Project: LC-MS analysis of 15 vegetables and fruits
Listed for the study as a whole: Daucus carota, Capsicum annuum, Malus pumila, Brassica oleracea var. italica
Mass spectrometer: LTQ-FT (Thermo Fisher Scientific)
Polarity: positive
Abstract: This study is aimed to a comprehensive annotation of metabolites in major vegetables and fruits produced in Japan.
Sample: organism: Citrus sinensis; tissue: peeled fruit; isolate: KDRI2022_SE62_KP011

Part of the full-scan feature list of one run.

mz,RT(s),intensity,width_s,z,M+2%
497.215,2859,1.1e5,20,-,-
737.258,2859,9.7e4,20,-,-
751.257,2859,7.8e4,24,-,-
766.216,2859,7.4e4,24,1,-
437.196,2859,7.2e4,16,-,-
748.645,2859,6.8e4,34,-,-
496.233,2859,6.4e4,16,-,-
758.358,2859,6.2e4,16,-,-
962.246,2859,5.9e4,27,-,-
740.264,2859,5.5e4,16,-,-
732.775,2859,5.4e4,16,-,-
610.569,2859,5.0e4,27,-,-
847.060,2859,3.9e4,23,-,-
419.167,2859,3.4e4,18,-,-
562.072,2859,2.8e4,34,-,-
750.981,2859,2.7e4,28,-,-
514.244,2859,2.6e4,16,-,-
671.553,2859,1.8e4,24,-,-
648.294,2859,1.4e4,32,-,-
325.208,2859,1.2e4,28,-,-
662.263,2863,1.0e5,16,-,-
501.160,2863,6.0e4,27,-,-
518.189,2863,3.0e4,27,-,-
451.142,2863,2.7e4,16,-,-
580.166,2867,3.6e4,16,-,-
216.123,2867,3.3e4,135,-,-
893.367,2872,1.0e5,16,-,-
539.193,2875,2.2e4,16,-,-
533.128,2884,3.0e4,25,-,-
471.181,2884,2.6e4,18,-,-
483.223,2887,1.1e5,25,1,-
613.199,2887,7.1e4,21,-,-
697.197,2887,6.8e4,21,1,-
512.232,2887,2.1e4,18,-,-
625.180,2887,1.5e4,22,-,-
611.606,2887,1.2e4,25,-,-
839.314,2892,1.2e5,18,-,-
834.360,2892,1.0e5,17,1,-
662.302,2892,8.1e4,17,-,-
470.223,2892,5.4e4,21,-,-
